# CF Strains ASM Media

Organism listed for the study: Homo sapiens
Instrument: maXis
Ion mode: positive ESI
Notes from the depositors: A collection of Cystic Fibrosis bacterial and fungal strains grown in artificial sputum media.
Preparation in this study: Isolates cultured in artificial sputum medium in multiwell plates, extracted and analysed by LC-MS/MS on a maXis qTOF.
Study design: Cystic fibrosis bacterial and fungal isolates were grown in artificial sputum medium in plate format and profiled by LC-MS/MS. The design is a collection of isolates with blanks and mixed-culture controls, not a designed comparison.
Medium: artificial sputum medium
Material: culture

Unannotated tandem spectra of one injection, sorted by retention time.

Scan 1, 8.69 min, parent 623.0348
{"data": {"623.0334": 100,"540.0078": 61,"393.9712": 38,"541.0201": 33,"264.2734": 29,"558.0178": 29,"477.9991": 17,"282.2796": 16,"521.0383": 15,"252.2677": 14,"296.6742": 14,"524.3605": 13,"608.4413": 13,"475.2158": 13,"621.4282": 13,"117.0892": 13,"296.1335": 13,"439.4041": 13,"563.5108": 12,"585.3398": 12,"621.5193": 12,"105.0719": 12}}

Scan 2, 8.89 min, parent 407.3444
{"data": {"184.0752": 100,"407.3466": 40,"264.2716": 34,"405.1664": 16,"109.0640": 15,"207.9183": 14,"98.0649": 13,"368.3990": 13,"284.2041": 13,"372.2490": 13,"163.0185": 13,"81.0695": 12,"125.0029": 12,"208.1304": 12,"262.2527": 12,"279.2494": 12,"367.2151": 12,"265.2722": 12,"64.9798": 12,"114.0863": 11,"405.3386": 11,"127.0044": 10}}

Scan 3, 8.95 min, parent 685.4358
{"data": {"685.4385": 100,"184.0725": 15,"607.4163": 12,"251.1510": 11,"407.2719": 10,"681.2578": 9,"280.2837": 9,"665.4600": 9,"260.1602": 8,"373.1627": 8,"352.1960": 8,"549.4846": 8,"671.4457": 8,"95.0879": 7,"155.1465": 7,"160.1104": 7,"301.2117": 7,"586.9225": 7,"215.1752": 7,"268.1868": 7,"609.3983": 7,"117.0998": 7}}

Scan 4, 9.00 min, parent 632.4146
{"data": {"632.4086": 100,"572.3928": 35,"460.2682": 31,"630.4480": 27,"458.2466": 26,"441.3267": 19,"340.2421": 18,"573.3936": 17,"265.2727": 17,"175.1263": 16,"321.0077": 16,"308.1583": 16,"124.0846": 15,"165.1090": 15,"395.4071": 15,"575.3492": 15,"251.1000": 15,"630.3946": 15,"125.1408": 14,"290.1346": 14,"87.0447": 14,"289.0132": 14}}

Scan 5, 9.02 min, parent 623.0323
{"data": {"623.0309": 100,"540.0073": 81,"558.0140": 35,"477.9929": 33,"333.9502": 20,"264.2725": 18,"457.9890": 17,"421.2599": 17,"413.9731": 16,"393.9725": 14,"415.9911": 14,"288.2097": 13,"475.9981": 13,"340.2385": 12,"542.0101": 12,"107.0906": 12,"287.9500": 12,"541.0062": 12,"312.1516": 12,"151.1540": 11,"330.0493": 11,"456.9898": 11}}

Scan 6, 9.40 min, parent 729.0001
{"data": {"184.0751": 100,"244.1622": 25,"185.0768": 21,"175.1349": 19,"291.2151": 18,"260.1658": 16,"591.5364": 16,"685.4322": 15,"633.5771": 14,"686.4378": 13,"99.0852": 11,"117.0973": 11,"204.1518": 11,"726.5063": 11,"157.1010": 11,"186.1373": 11,"385.2234": 11,"590.5297": 11,"505.3555": 10,"728.9969": 10,"118.9916": 10,"244.1839": 10}}

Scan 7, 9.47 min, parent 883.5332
{"data": {"883.5357": 100,"305.9775": 37,"677.3625": 23,"208.0019": 22,"283.0158": 21,"341.3148": 19,"184.0709": 17,"605.5496": 17,"694.3769": 17,"185.0843": 15,"880.4705": 14,"416.1847": 14,"307.2718": 14,"418.9876": 14,"605.5685": 14,"218.1102": 14,"585.9942": 14,"675.3722": 13,"164.0133": 13,"415.1754": 13,"163.1102": 12,"377.2215": 12}}

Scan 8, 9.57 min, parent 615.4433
{"data": {"615.4466": 100,"220.1400": 20,"101.0738": 17,"127.0403": 17,"123.0834": 16,"234.1808": 16,"166.0912": 16,"554.3971": 15,"378.2213": 14,"257.1177": 14,"262.0306": 13,"319.1617": 13,"426.3674": 13,"444.4010": 13,"128.9812": 12,"308.3383": 12,"175.1340": 12,"177.1112": 12,"515.3358": 12,"134.0211": 12,"312.3269": 12,"357.0622": 12}}

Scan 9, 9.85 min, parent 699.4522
{"data": {"184.0750": 100,"200.1214": 29,"699.4484": 22,"605.5544": 18,"203.1296": 15,"603.5354": 11,"117.0912": 10,"309.2082": 10,"233.1690": 10,"157.1286": 9,"696.4832": 8,"563.4977": 8,"87.0446": 8,"78.0465": 8,"303.2771": 8,"259.1682": 8,"229.1464": 8,"275.2577": 8,"697.4679": 8,"262.1884": 7,"319.2718": 7,"562.4958": 7}}

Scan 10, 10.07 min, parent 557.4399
{"data": {"557.4395": 100,"410.3127": 7,"93.0730": 6,"318.1790": 6,"457.2935": 6,"401.2192": 6,"140.0831": 5,"357.0812": 5,"266.2696": 5,"291.1565": 5,"167.0997": 5,"554.5568": 5,"555.4241": 5,"268.9915": 5,"205.1019": 5,"230.1074": 5,"276.1689": 5,"555.3481": 5,"282.8120": 5,"311.2250": 5,"232.1019": 4,"363.2265": 4}}

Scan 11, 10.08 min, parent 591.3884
{"data": {"591.3865": 100,"213.0756": 51,"309.3268": 47,"149.0643": 41,"589.3946": 41,"267.1185": 37,"193.0504": 36,"211.0611": 36,"310.3106": 35,"214.0773": 34,"327.3344": 33,"479.2654": 32,"152.1086": 31,"343.0234": 31,"481.2769": 31,"418.2427": 30,"120.0807": 29,"118.0850": 28,"149.9150": 27,"306.7907": 27,"129.0943": 25,"165.0503": 25}}

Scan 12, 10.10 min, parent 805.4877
{"data": {"415.1756": 100,"471.2407": 93,"527.3021": 88,"563.2267": 32,"472.2433": 26,"528.3057": 23,"581.2322": 23,"175.1359": 22,"184.0741": 18,"416.1834": 15,"107.0494": 14,"163.1141": 14,"149.0670": 13,"619.2969": 13,"186.1282": 11,"582.2409": 11,"417.1750": 11,"661.6025": 11,"675.3999": 10,"731.4152": 10,"267.1213": 10,"583.3768": 9}}

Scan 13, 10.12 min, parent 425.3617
{"data": {"425.3617": 100,"180.0083": 8,"185.1276": 7,"191.1395": 7,"95.0880": 7,"393.3510": 7,"151.0393": 6,"182.1563": 6,"215.8467": 5,"190.0418": 5,"179.0096": 5,"225.1682": 5,"423.2873": 4,"95.1016": 4,"282.1175": 4,"303.2292": 4,"381.2941": 3,"330.3170": 3,"222.1892": 3,"279.1571": 3,"107.0804": 3,"385.0256": 3}}

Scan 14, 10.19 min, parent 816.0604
{"data": {"184.0749": 100,"634.6118": 30,"797.6643": 25,"816.0578": 22,"796.6681": 22,"273.1911": 19,"117.0916": 17,"186.1268": 17,"215.1446": 16,"604.6102": 16,"635.6205": 14,"617.6030": 13,"813.5668": 12,"814.0728": 12,"286.1835": 12,"235.1674": 12,"243.1724": 11,"260.1675": 11,"812.5028": 11,"115.0779": 11,"233.1747": 10,"794.6937": 10}}

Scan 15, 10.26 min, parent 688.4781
{"data": {"688.4775": 100,"628.4540": 17,"686.4606": 15,"308.1504": 15,"251.0938": 11,"576.3487": 8,"252.0971": 8,"516.3297": 7,"629.4621": 6,"262.1509": 5,"290.1390": 5,"685.4581": 4,"309.1487": 4,"223.0962": 4,"244.1343": 4,"551.5126": 4,"216.1377": 4,"626.4398": 4,"263.1508": 3,"305.1788": 3,"574.3414": 3,"325.1715": 3}}

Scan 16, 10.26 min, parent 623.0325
{"data": {"623.0386": 100,"264.2719": 91,"540.0116": 47,"558.0240": 32,"477.9921": 26,"413.9858": 24,"252.2710": 21,"265.2749": 20,"125.9963": 19,"434.9732": 17,"146.9893": 17,"324.1497": 17,"620.3734": 17,"171.1064": 15,"455.9879": 15,"165.1244": 15,"373.9658": 14,"289.9618": 14,"405.1310": 14,"301.3005": 13,"620.5397": 13,"268.3041": 13}}

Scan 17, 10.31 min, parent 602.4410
{"data": {"602.4395": 100,"490.3231": 25,"600.4265": 13,"488.2999": 11,"491.3123": 9,"225.0752": 9,"489.3033": 7,"378.2005": 5,"134.0719": 5,"374.1927": 5,"490.3866": 4,"179.0706": 4,"377.1772": 4,"491.2124": 4,"209.0753": 4,"145.1011": 4,"491.4107": 4,"560.4568": 4,"171.0622": 4,"226.0786": 4,"376.1724": 4,"540.2697": 4}}

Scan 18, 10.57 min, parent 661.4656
{"data": {"661.4664": 100,"264.2709": 51,"467.3698": 35,"278.2837": 31,"523.4767": 31,"607.3847": 30,"658.5888": 24,"489.3540": 21,"87.0483": 20,"659.4531": 18,"243.1756": 18,"282.2772": 18,"605.8052": 18,"245.2289": 17,"139.1224": 17,"239.2455": 17,"439.2284": 17,"521.3687": 17,"283.2599": 16,"656.2901": 16,"652.9689": 16,"384.2314": 16}}

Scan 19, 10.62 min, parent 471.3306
{"data": {"260.1652": 100,"471.3295": 41,"261.1666": 37,"467.8546": 16,"360.2201": 16,"253.0220": 14,"281.1490": 11,"115.0415": 11,"262.1749": 11,"259.7153": 10,"332.2260": 10,"232.1317": 10,"308.8407": 10,"276.1650": 10,"288.1651": 10,"337.2851": 9,"189.0203": 9,"270.9964": 9,"78.9322": 9,"187.0984": 9,"404.8298": 8,"186.0910": 8}}

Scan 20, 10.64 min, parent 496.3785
{"data": {"260.1647": 100,"261.1726": 17,"262.1719": 14,"336.7943": 9,"159.0708": 7,"449.3426": 7,"219.1354": 7,"123.1231": 6,"253.0444": 6,"288.1958": 5,"352.7928": 5,"365.1646": 5,"494.5966": 5,"139.9254": 5,"235.0577": 5,"162.0554": 5,"477.5620": 5,"227.1795": 5,"405.3191": 5,"394.4112": 5,"111.1205": 5,"226.8950": 5}}

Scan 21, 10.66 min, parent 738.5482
{"data": {"738.5476": 100,"164.0091": 27,"184.0721": 23,"736.4573": 23,"735.4504": 20,"99.0813": 13,"120.9663": 12,"185.0856": 12,"494.4152": 10,"76.0676": 10,"314.2760": 10,"175.1365": 9,"485.3956": 9,"406.2473": 9,"327.1479": 8,"313.2900": 8,"597.4895": 8,"537.2833": 8,"185.1379": 8,"415.2838": 8,"577.5079": 8,"136.0213": 8}}

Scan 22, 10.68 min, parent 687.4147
{"data": {"687.4133": 100,"685.4308": 28,"559.5203": 18,"685.4822": 18,"182.0809": 17,"264.2852": 16,"319.2351": 15,"591.5424": 14,"99.0655": 14,"297.1567": 14,"667.0589": 14,"153.1277": 14,"354.2245": 13,"260.1695": 13,"326.9614": 13,"229.0953": 13,"643.4444": 13,"270.1010": 13,"402.3028": 13,"463.1848": 12,"131.0394": 12,"249.1450": 12}}

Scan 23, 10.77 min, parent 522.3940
{"data": {"260.1653": 100,"261.1690": 46,"162.0598": 14,"211.0949": 14,"270.0814": 12,"358.1375": 12,"393.2084": 11,"97.0675": 11,"220.9018": 11,"222.0437": 10,"97.8702": 10,"300.2764": 9,"172.0802": 9,"262.1659": 9,"352.2743": 9,"173.0856": 9,"270.1794": 9,"268.1411": 8,"302.9034": 8,"118.9723": 8,"391.3186": 8,"417.8077": 8}}

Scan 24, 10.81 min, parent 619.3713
{"data": {"619.3727": 100,"540.0104": 24,"193.1205": 23,"559.5087": 20,"617.5833": 20,"125.0765": 19,"264.2769": 19,"181.1275": 18,"210.1143": 17,"616.5943": 17,"111.0851": 16,"498.9530": 15,"177.0932": 14,"124.0891": 14,"450.9927": 14,"615.5698": 13,"456.0048": 13,"617.3915": 13,"586.5981": 13,"364.2050": 13,"230.9618": 12,"255.2315": 12}}

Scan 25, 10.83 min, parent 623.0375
{"data": {"623.0312": 100,"264.2686": 69,"540.0084": 61,"329.9634": 39,"475.9934": 38,"477.9894": 38,"145.0151": 36,"558.0302": 35,"532.3294": 31,"621.4157": 31,"268.2589": 31,"547.2094": 31,"620.3839": 31,"393.9720": 30,"103.0099": 29,"490.5524": 29,"338.9569": 28,"274.9385": 28,"271.9932": 27,"514.6694": 26,"89.9904": 26,"245.9491": 26}}

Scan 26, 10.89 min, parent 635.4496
{"data": {"635.4477": 100,"633.4419": 45,"264.2727": 41,"282.2819": 30,"291.2344": 27,"521.3103": 17,"265.2742": 17,"282.3307": 15,"89.0629": 15,"524.3336": 15,"368.3894": 14,"444.9210": 14,"523.3397": 14,"101.0719": 14,"156.1384": 14,"343.1706": 14,"283.2668": 14,"337.3623": 14,"268.2974": 13,"579.3929": 13,"626.8523": 13,"377.1977": 13}}

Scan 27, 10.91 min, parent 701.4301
{"data": {"184.0750": 100,"701.4261": 83,"264.2709": 20,"605.5538": 13,"229.1460": 12,"260.1687": 8,"520.5148": 8,"193.2000": 7,"641.5163": 7,"443.1943": 7,"125.0027": 7,"149.1319": 7,"173.1009": 6,"475.2791": 6,"252.2636": 6,"430.3121": 6,"579.4659": 6,"699.5826": 6,"200.1187": 6,"157.1283": 5,"282.2781": 5,"446.3258": 5}}

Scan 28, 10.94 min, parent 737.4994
{"data": {"735.5035": 100,"599.4939": 51,"184.0725": 38,"679.4377": 37,"734.5143": 32,"577.5169": 32,"239.0911": 26,"164.0112": 21,"578.5326": 18,"185.0815": 17,"733.4960": 17,"124.0886": 16,"229.1397": 16,"697.4572": 16,"120.9658": 16,"452.2580": 16,"737.5080": 15,"221.0816": 15,"293.1737": 15,"145.0670": 15,"146.0575": 15,"481.2517": 15}}

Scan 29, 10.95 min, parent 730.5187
{"data": {"730.5230": 100,"184.0749": 64,"728.5048": 30,"239.0911": 25,"543.4797": 22,"541.3632": 18,"659.6025": 18,"423.2647": 18,"221.0754": 16,"293.1772": 16,"228.0877": 16,"707.4391": 16,"496.3609": 15,"260.1765": 15,"471.3475": 15,"562.3339": 15,"603.5256": 14,"618.3934": 14,"587.5245": 14,"86.1011": 13,"127.1514": 13,"592.5367": 13}}

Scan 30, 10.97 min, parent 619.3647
{"data": {"619.3689": 100,"264.2693": 38,"540.0035": 35,"393.9708": 28,"617.5809": 20,"558.0086": 20,"553.3841": 19,"313.1758": 18,"197.0710": 17,"123.0171": 16,"573.3648": 15,"220.1428": 15,"132.1063": 14,"475.9919": 14,"485.2860": 13,"616.5826": 13,"336.9495": 13,"487.3244": 12,"146.0577": 12,"185.8878": 12,"599.5629": 12,"334.1929": 12}}

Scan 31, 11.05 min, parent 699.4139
{"data": {"699.4152": 100,"184.0746": 32,"87.0445": 6,"567.3167": 6,"680.4549": 5,"264.2713": 5,"697.6241": 5,"124.9992": 5,"502.4652": 5,"85.0988": 5,"568.3418": 5,"605.5535": 5,"629.4866": 5,"115.1161": 4,"139.0823": 4,"648.5612": 4,"518.4896": 4,"626.3983": 4,"683.6241": 4,"80.9486": 4,"255.1538": 4,"135.1162": 4}}

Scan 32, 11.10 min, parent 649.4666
{"data": {"649.4664": 100,"647.4453": 42,"264.2683": 26,"538.3514": 20,"537.3437": 18,"322.1622": 14,"265.2744": 13,"179.1021": 13,"282.2720": 12,"647.6328": 11,"193.0513": 10,"232.9169": 10,"151.0413": 9,"588.5326": 9,"323.1620": 9,"139.0730": 8,"229.0709": 8,"632.6531": 8,"289.2112": 8,"489.2132": 8,"592.4873": 8,"274.1866": 8}}

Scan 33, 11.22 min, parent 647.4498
{"data": {"647.4498": 100,"213.0762": 32,"537.3424": 19,"211.0636": 14,"265.2753": 14,"95.0858": 14,"264.2715": 13,"536.3204": 13,"282.2836": 12,"322.1622": 12,"115.0608": 11,"262.2542": 11,"125.0962": 11,"628.6097": 10,"283.2831": 10,"589.4460": 10,"195.0669": 10,"645.5090": 9,"260.1663": 9,"289.2394": 9,"447.2969": 9,"82.9488": 9}}

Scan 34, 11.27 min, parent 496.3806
{"data": {"258.1500": 100,"259.1544": 39,"494.5640": 22,"336.8058": 21,"286.1773": 20,"260.1550": 20,"494.4988": 18,"358.9987": 17,"185.0891": 17,"370.8078": 16,"472.3239": 15,"198.0955": 14,"216.1381": 13,"149.1295": 13,"226.8977": 13,"146.1634": 13,"162.8762": 13,"389.1738": 13,"287.1772": 12,"307.8250": 12,"371.1562": 12,"268.2969": 12}}

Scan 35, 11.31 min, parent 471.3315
{"data": {"471.3289": 100,"309.3063": 19,"222.1208": 14,"283.1699": 14,"108.0927": 13,"417.4586": 13,"308.2200": 12,"423.3318": 12,"140.0690": 11,"193.1231": 11,"146.9965": 9,"379.3011": 9,"251.0534": 8,"469.3810": 8,"123.1210": 8,"343.2187": 8,"454.4352": 8,"287.1847": 7,"468.3245": 7,"404.0593": 6}}

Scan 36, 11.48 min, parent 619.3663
{"data": {"540.0045": 100,"619.3673": 80,"264.2639": 76,"455.9931": 43,"163.1524": 39,"252.2725": 38,"573.3624": 38,"349.9670": 36,"375.6841": 34,"337.9965": 34,"399.2527": 34,"530.6121": 32,"290.9245": 32,"454.0939": 30,"145.9972": 30,"558.0184": 30,"124.0951": 29,"551.3242": 29,"175.0912": 29,"191.9554": 28,"336.2008": 28,"337.1966": 28}}

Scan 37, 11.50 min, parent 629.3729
{"data": {"629.3732": 100,"288.0034": 7,"621.6765": 7,"270.3229": 7,"517.3546": 7,"117.0932": 7,"600.2643": 7,"156.0812": 6,"192.1269": 6,"497.2649": 6,"453.0244": 6,"46.0291": 6,"270.9312": 6,"440.2118": 6,"95.0858": 5,"417.3605": 5,"281.0993": 5,"576.9667": 5,"231.2091": 5,"402.1270": 5,"543.5450": 5,"317.2148": 5}}

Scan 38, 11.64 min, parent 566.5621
{"data": {"282.2812": 100,"264.2708": 60,"310.3156": 43,"564.5121": 32,"283.2849": 32,"327.3398": 20,"268.2200": 19,"111.1209": 15,"167.2003": 15,"224.1702": 15,"328.3404": 15,"252.2668": 15,"266.2816": 15,"299.3104": 14,"297.2604": 14,"563.2238": 14,"282.3315": 14,"308.2972": 14,"564.6588": 14,"265.2729": 13,"563.3747": 12,"246.8761": 11}}

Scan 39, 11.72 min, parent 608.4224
{"data": {"608.4235": 100,"183.1424": 4,"606.5580": 4,"115.0745": 4,"297.2980": 3,"605.3850": 3,"308.2694": 3,"166.0942": 3,"169.1620": 3,"264.2679": 3,"287.2492": 3,"605.5801": 3,"131.0738": 3,"151.1494": 3,"293.1754": 3,"299.3083": 3,"300.3184": 3,"345.0963": 3,"494.3816": 3,"87.0523": 2,"165.1707": 2,"472.7149": 2}}

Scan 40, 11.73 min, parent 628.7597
{"data": {"586.4365": 100,"530.3814": 28,"233.1829": 25,"215.1494": 21,"87.0430": 17,"115.0782": 17,"380.2431": 17,"117.0968": 16,"122.9294": 16,"273.1945": 16,"446.2985": 16,"483.1576": 16,"234.1804": 15,"559.5653": 15,"341.0683": 14,"356.0685": 14,"503.1762": 13,"589.0591": 13,"238.1835": 13,"255.1524": 13,"298.2173": 13,"121.0982": 12}}

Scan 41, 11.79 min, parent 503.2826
{"data": {"503.2818": 100,"457.2815": 26,"447.3098": 21,"500.5140": 13,"501.3385": 13,"393.3093": 12,"370.3478": 12,"284.2635": 12,"491.0162": 12,"183.0659": 10,"312.9972": 10,"437.1844": 10,"458.2835": 10,"391.2581": 10,"456.3377": 10,"97.0651": 10,"283.1552": 10,"399.2291": 10,"463.0290": 9,"501.3708": 9,"443.3943": 9,"500.4655": 9}}

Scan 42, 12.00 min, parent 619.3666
{"data": {"540.0105": 100,"619.3685": 92,"264.2749": 47,"616.5848": 32,"477.9989": 31,"617.5895": 30,"558.0179": 30,"617.4628": 27,"372.1530": 23,"263.1677": 23,"507.3211": 22,"226.9579": 22,"162.0251": 21,"236.2356": 21,"248.9880": 21,"265.2679": 21,"560.9973": 21,"574.3723": 21,"568.8687": 20,"388.9625": 20,"261.1721": 19,"352.9459": 19}}

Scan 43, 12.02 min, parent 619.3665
{"data": {"619.3657": 100,"616.5946": 22,"617.5711": 18,"291.9434": 16,"287.9459": 16,"382.9598": 15,"415.9847": 15,"251.2419": 14,"475.3011": 14,"393.9729": 14,"540.0013": 14,"595.8984": 14,"477.9941": 13,"343.3984": 12,"392.3253": 12,"90.9771": 12,"252.2749": 12,"575.9879": 12,"283.2663": 12,"290.9287": 12,"417.2425": 12,"478.9963": 12}}

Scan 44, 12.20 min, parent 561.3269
{"data": {"559.5193": 100,"561.3225": 72,"559.3820": 47,"295.1280": 15,"357.0320": 14,"327.3351": 13,"559.2942": 13,"515.3215": 13,"309.3024": 12,"299.3158": 11,"558.5751": 11,"516.3153": 10,"457.2814": 10,"199.7901": 10,"490.2957": 10,"517.3638": 10,"282.2849": 10,"559.3271": 10,"212.2371": 9,"281.2891": 9,"558.5141": 9,"410.0062": 9}}

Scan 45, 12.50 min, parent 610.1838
{"data": {"355.0677": 100,"356.0744": 59,"239.0953": 42,"415.0325": 40,"299.0635": 31,"285.0096": 28,"357.0623": 17,"221.0865": 17,"149.0478": 16,"283.0480": 14,"420.0029": 13,"300.0607": 13,"418.9975": 13,"240.1051": 13,"225.0409": 12,"401.9810": 12,"240.0858": 12,"416.0390": 11,"560.2327": 11,"167.0558": 11,"151.0408": 11,"147.0632": 10}}

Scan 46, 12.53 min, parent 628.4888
{"data": {"560.5025": 100,"561.5030": 36,"105.0736": 16,"176.0794": 15,"585.4388": 15,"135.0123": 14,"560.5917": 13,"563.4617": 13,"90.9809": 13,"137.0618": 12,"417.0352": 12,"111.1246": 11,"559.3969": 11,"288.9451": 11,"365.3465": 11,"516.3372": 11,"585.0204": 11,"355.0586": 10,"561.6135": 10,"603.4188": 10,"231.1121": 10,"319.9500": 10}}

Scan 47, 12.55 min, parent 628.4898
{"data": {"560.5005": 100,"561.5051": 83,"248.1041": 13,"562.5089": 13,"561.0818": 12,"203.1362": 12,"585.4297": 11,"288.2058": 11,"211.0889": 11,"444.2918": 10,"339.2120": 10,"561.6093": 10,"95.0858": 9,"562.5754": 9,"296.8515": 9,"581.4156": 9,"457.6861": 9,"348.3227": 9,"501.4547": 8,"560.5734": 8,"562.2360": 8,"261.1527": 8}}

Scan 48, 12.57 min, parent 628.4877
{"data": {"560.5026": 100,"561.5044": 54,"562.5078": 12,"514.4596": 7,"117.1081": 7,"250.7220": 7,"135.1185": 7,"560.1444": 7,"415.2507": 6,"460.9787": 6,"518.3444": 6,"226.9545": 6,"492.1452": 6,"560.6102": 6,"625.2194": 6,"411.2744": 5,"341.3604": 5,"347.9698": 5,"380.1753": 5,"561.4106": 5,"562.7915": 5,"115.9622": 5}}

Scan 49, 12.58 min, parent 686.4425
{"data": {"560.4996": 100,"686.4518": 29,"561.5057": 29,"518.9918": 18,"122.1191": 17,"157.1207": 17,"652.4088": 15,"264.2679": 15,"265.2480": 15,"164.0018": 14,"415.2345": 14,"242.2769": 14,"684.4556": 13,"345.2239": 13,"370.2030": 13,"117.0930": 12,"309.0641": 12,"523.4120": 12,"336.8980": 12,"560.3232": 12,"683.5350": 12,"241.0656": 12}}

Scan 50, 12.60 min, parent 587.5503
{"data": {"587.5433": 100,"585.5987": 15,"178.1327": 14,"584.6160": 14,"140.9101": 13,"256.2325": 13,"96.0965": 12,"521.5096": 12,"359.1991": 12,"225.1141": 11,"460.3442": 11,"168.0517": 10,"425.2355": 10,"416.2327": 10,"300.3108": 9,"371.1301": 9,"403.2563": 9,"415.2072": 9,"585.5333": 9,"459.1337": 8,"226.9581": 8,"585.3871": 8}}

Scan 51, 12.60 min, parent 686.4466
{"data": {"560.5008": 100,"561.5046": 35,"457.3083": 18,"362.0264": 15,"163.0820": 15,"684.5828": 14,"468.4361": 14,"195.0671": 13,"258.1133": 13,"132.1065": 12,"683.5632": 12,"203.1365": 12,"372.1648": 12,"515.1149": 12,"168.0749": 12,"684.5250": 11,"617.4911": 11,"683.5167": 11,"261.1691": 11,"290.1939": 11,"481.3492": 11,"639.4067": 11}}

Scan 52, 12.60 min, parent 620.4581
{"data": {"560.4985": 100,"561.5063": 33,"540.0030": 31,"618.5984": 29,"455.2022": 21,"279.0237": 17,"455.9852": 16,"319.3039": 15,"558.0182": 14,"264.2734": 14,"314.2199": 14,"242.8503": 13,"309.1698": 13,"279.2363": 12,"617.8913": 12,"340.3557": 12,"156.1558": 12,"471.3490": 12,"241.9899": 11,"286.1748": 11,"600.8203": 11,"617.6788": 11}}

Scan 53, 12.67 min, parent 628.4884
{"data": {"560.5049": 100,"561.5010": 27,"282.2735": 15,"264.2618": 13,"109.0286": 13,"384.1784": 12,"487.3419": 12,"244.9144": 11,"560.6015": 11,"90.0523": 11,"556.9410": 11,"352.3073": 11,"562.5470": 11,"443.4917": 10,"347.3439": 10,"383.2906": 10,"458.9840": 10,"625.1505": 10,"625.3470": 10,"589.3704": 9,"387.0319": 9,"313.2758": 9}}

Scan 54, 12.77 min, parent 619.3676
{"data": {"619.3682": 100,"616.5801": 37,"395.9685": 26,"253.2502": 24,"396.3246": 24,"558.0375": 24,"531.3198": 23,"573.3626": 23,"588.9708": 23,"527.3044": 22,"115.9668": 22,"317.2895": 20,"220.9918": 20,"252.9719": 20,"383.9919": 19,"242.9649": 18,"339.2490": 18,"475.9911": 18,"487.7859": 18,"246.8910": 17,"264.2686": 17,"351.9572": 17}}

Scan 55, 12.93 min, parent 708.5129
{"data": {"607.3925": 100,"551.3314": 100,"663.4542": 84,"495.2665": 45,"664.4561": 40,"608.3987": 31,"665.4615": 24,"496.2695": 17,"609.4049": 17,"552.3369": 16,"439.2096": 14,"553.3421": 13,"705.4402": 10,"441.2099": 10,"460.6901": 9,"664.3865": 8,"539.0090": 8,"88.0510": 8,"553.3938": 7,"591.4874": 7,"392.6886": 7,"706.4312": 7}}

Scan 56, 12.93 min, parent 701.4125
{"data": {"701.4107": 100,"184.0760": 68,"322.1615": 33,"185.0760": 17,"559.4643": 16,"698.6504": 15,"167.1100": 15,"636.0038": 15,"233.1723": 14,"389.2964": 14,"457.2661": 14,"577.5265": 14,"359.2144": 13,"466.3178": 13,"607.3823": 13,"685.4410": 13,"691.3765": 12,"275.2316": 11,"551.3624": 11,"605.5759": 11,"637.9805": 11,"537.5010": 10}}

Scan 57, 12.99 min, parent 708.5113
{"data": {"663.4527": 100,"607.3898": 87,"551.3305": 74,"608.3934": 57,"664.4564": 46,"495.2697": 34,"552.3305": 33,"665.4601": 22,"609.3856": 16,"705.5328": 15,"706.4412": 13,"439.2076": 11,"663.5184": 11,"440.2049": 11,"553.3343": 11,"496.2685": 9,"503.3971": 9,"295.1994": 8,"461.4103": 8,"591.5042": 8,"271.1928": 8,"687.4654": 8}}

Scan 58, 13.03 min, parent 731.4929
{"data": {"686.4370": 100,"687.4401": 90,"688.4423": 21,"689.4589": 9,"184.0716": 8,"685.4396": 8,"704.4351": 8,"687.5765": 7,"686.5292": 6,"673.6269": 5,"551.3189": 5,"687.0140": 5,"564.0274": 5,"99.0830": 4,"671.5206": 4,"585.7989": 4,"647.6647": 4,"537.3882": 4,"613.2385": 4,"591.4899": 4,"248.0942": 4,"592.3604": 4}}

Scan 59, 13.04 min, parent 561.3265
{"data": {"561.3257": 100,"559.3806": 62,"559.5186": 25,"515.3256": 21,"229.8785": 17,"282.2788": 17,"183.0668": 16,"530.5234": 16,"301.9116": 14,"127.0472": 13,"258.8902": 13,"398.9809": 13,"450.2203": 13,"515.3636": 12,"194.1273": 12,"299.1410": 12,"344.1991": 12,"543.5275": 12,"219.0152": 11,"296.2086": 11,"201.1639": 11,"516.3055": 11}}

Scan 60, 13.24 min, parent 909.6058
{"data": {"247.1680": 100,"124.0899": 60,"853.7300": 19,"905.5384": 16,"837.7028": 16,"286.9887": 14,"244.1671": 13,"299.2468": 13,"239.0976": 12,"248.1664": 12,"482.2647": 12,"189.1160": 12,"258.8224": 12,"839.6569": 12,"242.2848": 11,"244.1248": 11,"496.8312": 11,"246.1494": 11,"283.0247": 11,"344.0212": 11,"561.3029": 11,"592.5790": 11}}

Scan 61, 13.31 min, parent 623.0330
{"data": {"623.0329": 100,"540.0012": 65,"393.9683": 36,"478.9861": 28,"415.9671": 28,"387.3176": 27,"475.9905": 23,"351.9533": 23,"621.4189": 23,"289.0029": 22,"558.0198": 21,"186.9654": 20,"413.9756": 20,"373.9935": 20,"232.2107": 19,"456.9869": 19,"458.0096": 19,"477.9970": 18,"329.9633": 18,"384.9388": 17,"396.9419": 17,"282.2837": 17}}

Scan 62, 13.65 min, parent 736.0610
{"data": {"644.0113": 100,"115.0366": 24,"566.5527": 21,"495.8398": 19,"556.2475": 18,"645.0012": 18,"343.1005": 18,"588.7197": 17,"545.8046": 17,"129.0761": 16,"449.7389": 16,"538.8145": 15,"603.1561": 15,"574.3486": 13,"590.5298": 13,"573.7961": 13,"312.9420": 13,"426.3058": 13,"149.0132": 12,"386.4107": 12,"609.9514": 12,"637.0261": 12}}

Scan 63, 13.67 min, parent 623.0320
{"data": {"623.0302": 100,"540.0082": 58,"558.0190": 36,"331.9555": 29,"413.9788": 27,"455.9883": 24,"477.9904": 22,"476.0004": 21,"393.9701": 18,"395.9675": 17,"289.9449": 15,"329.9852": 14,"456.9867": 13,"351.9604": 12,"478.9940": 12,"559.0240": 12,"330.9413": 12,"287.9544": 12,"226.0633": 11,"245.9369": 11,"179.0224": 11,"541.0143": 11}}

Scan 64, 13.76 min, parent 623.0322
{"data": {"623.0369": 100,"540.0117": 80,"477.9895": 47,"413.9807": 26,"415.9726": 25,"331.9536": 25,"478.9887": 21,"558.0126": 21,"391.9761": 18,"475.9982": 18,"351.9621": 17,"393.9724": 15,"541.0148": 14,"457.9918": 14,"287.9516": 14,"203.9644": 13,"291.9375": 13,"455.9939": 13,"272.9417": 13,"477.0235": 11,"394.9626": 11,"350.9643": 11}}

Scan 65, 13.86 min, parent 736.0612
{"data": {"644.0082": 100,"645.0125": 29,"115.0410": 21,"550.2015": 15,"671.0376": 15,"523.7719": 13,"149.0179": 13,"565.7859": 13,"617.1445": 13,"376.9926": 12,"646.0176": 12,"543.3269": 11,"492.3133": 11,"644.9066": 11,"502.7106": 11,"586.7529": 11,"579.6530": 11,"472.9551": 10,"484.8219": 10,"622.0381": 10,"572.9387": 10,"479.7449": 10}}
